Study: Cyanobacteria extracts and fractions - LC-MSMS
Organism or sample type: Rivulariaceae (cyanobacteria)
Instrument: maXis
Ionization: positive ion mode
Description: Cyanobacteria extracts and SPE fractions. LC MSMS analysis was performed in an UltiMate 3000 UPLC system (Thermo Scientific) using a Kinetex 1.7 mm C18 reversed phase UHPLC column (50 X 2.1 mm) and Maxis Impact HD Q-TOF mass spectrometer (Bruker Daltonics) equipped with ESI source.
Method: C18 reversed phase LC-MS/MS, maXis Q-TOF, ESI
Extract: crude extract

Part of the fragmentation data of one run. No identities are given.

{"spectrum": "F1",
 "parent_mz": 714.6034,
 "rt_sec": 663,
 "masses": [714.6039,374.2952,644.4277,646.4431,647.4501,647.5946,432.3407,711.6180,645.4413,712.5713],
 "heights": [100,34,32,32,25,12,11,10,10,8]}

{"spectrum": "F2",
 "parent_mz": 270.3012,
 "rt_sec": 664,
 "masses": [270.3018,186.1994,226.2343,187.2045,184.1821,69.0339,227.2417,170.1671],
 "heights": [100,48,30,9,7,6,6,4]}

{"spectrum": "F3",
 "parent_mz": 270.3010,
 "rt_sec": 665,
 "masses": [270.3007,186.1994,226.2351,184.1880,135.0898,268.2477,227.2363,230.1231,100.0790,254.2332],
 "heights": [100,34,26,6,5,5,4,3,3,3]}

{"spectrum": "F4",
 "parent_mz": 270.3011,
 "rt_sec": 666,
 "masses": [270.3010,186.2011,226.2342,268.2468,102.0976,187.2053,204.0406,230.1201,97.0687,69.0323],
 "heights": [100,17,14,7,5,4,4,3,3,3]}

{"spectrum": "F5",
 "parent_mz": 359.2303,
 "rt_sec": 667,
 "masses": [359.2325,226.9365],
 "heights": [100,9]}

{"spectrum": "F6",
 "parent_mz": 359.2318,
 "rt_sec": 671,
 "masses": [359.2306,90.9440,226.9309],
 "heights": [100,11,5]}

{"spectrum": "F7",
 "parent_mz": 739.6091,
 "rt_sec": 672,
 "masses": [739.6097,674.4360,350.2999,737.5890,675.4505,736.5142,359.0212,438.2814,673.5901,670.4612],
 "heights": [100,11,3,3,2,2,2,2,2,2]}

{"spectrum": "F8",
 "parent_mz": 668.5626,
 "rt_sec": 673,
 "masses": [668.5618,650.5532,651.5521,665.5975,191.0481,666.5610,380.2477,652.5543,398.2664,665.4536],
 "heights": [100,46,21,14,9,9,8,8,8,7]}

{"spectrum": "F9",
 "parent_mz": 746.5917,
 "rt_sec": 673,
 "masses": [678.6010,679.6059,744.8478,680.6091,700.5745,676.4553,675.4451,744.5238,744.6566,743.6390],
 "heights": [100,41,22,10,6,4,3,3,2,2]}

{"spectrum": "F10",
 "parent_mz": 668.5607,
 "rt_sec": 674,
 "masses": [668.5624,650.5510,651.5525,173.0384,665.5618,191.0501,666.5674,665.6182,96.0469,241.1049],
 "heights": [100,43,18,17,15,12,10,9,7,5]}

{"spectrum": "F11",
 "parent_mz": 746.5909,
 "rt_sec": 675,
 "masses": [678.6037,679.6031,744.8465,680.6068,676.4556,675.4452,700.5837,701.5970,744.5964,743.5538],
 "heights": [100,52,20,16,11,6,5,5,4,4]}

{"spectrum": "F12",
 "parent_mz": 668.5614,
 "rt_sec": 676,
 "masses": [668.5599,650.5513,651.5533,665.5801,666.5701,86.0602,380.2532,355.0619,359.0182,665.5018],
 "heights": [100,44,30,20,12,9,9,7,7,7]}

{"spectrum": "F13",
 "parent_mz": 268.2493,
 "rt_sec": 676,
 "masses": [186.2002,226.2339,268.2474,173.9370],
 "heights": [100,88,28,10]}

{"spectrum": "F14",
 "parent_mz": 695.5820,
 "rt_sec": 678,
 "masses": [695.5837,624.4219,693.1311,559.1260,625.4178,692.5487,692.1284,524.3198,693.5617,632.4378],
 "heights": [100,6,3,3,3,2,2,2,2,2]}

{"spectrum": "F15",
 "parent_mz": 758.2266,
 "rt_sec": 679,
 "masses": [299.0499,359.0203,239.0781,355.0602,281.0377,415.0316,429.0822,300.0493,149.0195,503.1054],
 "heights": [100,48,36,35,31,27,24,23,23,22]}

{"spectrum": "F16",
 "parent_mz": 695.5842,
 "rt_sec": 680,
 "masses": [695.5830,624.4121,625.4068,693.5564,692.1361,693.4636,524.3206,142.9104,692.5609,629.5652],
 "heights": [100,7,4,4,3,3,3,3,3,2]}

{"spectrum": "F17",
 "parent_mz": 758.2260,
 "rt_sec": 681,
 "masses": [299.0491,359.0195,281.0372,355.0593,239.0786,429.0826,503.1038,300.0495,149.0195,415.0301],
 "heights": [100,57,44,43,33,33,31,29,29,29]}

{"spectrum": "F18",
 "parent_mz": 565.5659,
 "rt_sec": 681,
 "masses": [282.2662,310.2998,327.3264,309.3155,299.2924,311.3010,283.2716,281.2824,565.5616,300.2940],
 "heights": [100,91,27,21,20,20,19,17,6,6]}

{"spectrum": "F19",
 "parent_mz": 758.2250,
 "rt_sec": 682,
 "masses": [299.0490,359.0194,355.0602,415.0305,281.0370,429.0829,503.1046,239.0788,167.0318,149.0199],
 "heights": [100,55,46,38,33,33,32,30,28,25]}

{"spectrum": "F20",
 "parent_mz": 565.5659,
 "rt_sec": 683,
 "masses": [310.2986,282.2661,299.2937,327.3253,311.3000,281.2798,309.3144,283.2693,226.9319,563.3789],
 "heights": [100,94,26,24,23,19,19,16,8,7]}

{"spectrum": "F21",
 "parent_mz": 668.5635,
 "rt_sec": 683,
 "masses": [668.5639,665.5701,650.5544,666.5747,651.5527,173.0361,665.4528,264.2516,380.2451,191.0506],
 "heights": [100,70,50,35,18,15,10,8,8,7]}

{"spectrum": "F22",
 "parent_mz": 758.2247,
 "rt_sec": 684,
 "masses": [299.0488,359.0198,355.0602,281.0372,239.0785,415.0302,429.0831,225.0246,149.0200,167.0324],
 "heights": [100,54,41,38,36,34,32,31,27,25]}

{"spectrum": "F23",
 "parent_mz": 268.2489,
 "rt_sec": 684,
 "masses": [226.2363,186.1991,227.2407,228.2416,123.0886,170.1642,100.0812],
 "heights": [100,52,11,11,11,11,10]}

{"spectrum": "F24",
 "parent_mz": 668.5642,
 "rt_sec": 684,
 "masses": [668.5614,666.5723,665.5734,650.5545,651.5635,342.1937,173.0374,226.9337,380.2525,665.4630],
 "heights": [100,50,49,43,22,11,11,10,8,7]}

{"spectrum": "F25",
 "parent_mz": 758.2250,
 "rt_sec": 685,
 "masses": [299.0489,359.0193,239.0780,281.0373,355.0606,415.0297,300.0503,225.0251,149.0195,167.0321],
 "heights": [100,59,44,39,38,32,30,27,27,26]}

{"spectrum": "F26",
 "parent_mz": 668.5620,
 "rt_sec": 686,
 "masses": [668.5630,665.5722,666.5750,651.5538,650.5523,264.2513,173.0379,665.4554,191.0482,398.2609],
 "heights": [100,50,29,25,24,17,12,7,7,7]}

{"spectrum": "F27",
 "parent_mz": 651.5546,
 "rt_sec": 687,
 "masses": [651.5541,648.1125,648.4463,649.4713,649.4406,648.5797,649.3677,264.2496,649.5501,648.5414],
 "heights": [100,4,3,3,3,2,2,2,2,2]}

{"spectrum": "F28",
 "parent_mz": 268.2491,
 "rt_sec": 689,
 "masses": [186.2008,226.2357,102.0952,170.1659,227.2316,128.1142],
 "heights": [100,52,21,19,17,15]}

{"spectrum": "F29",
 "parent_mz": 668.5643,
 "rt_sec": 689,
 "masses": [668.5654,665.5693,650.5504,264.2545,651.5545,666.5754,191.0485,665.4538,342.2018,173.0387],
 "heights": [100,73,41,36,33,29,14,12,12,11]}

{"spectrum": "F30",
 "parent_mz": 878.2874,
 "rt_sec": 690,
 "masses": [237.0622,238.0641,239.0602,311.0841,240.0622,181.0494,163.0368,223.0463,312.0876,385.1120],
 "heights": [100,19,10,6,2,2,2,1,1,1]}
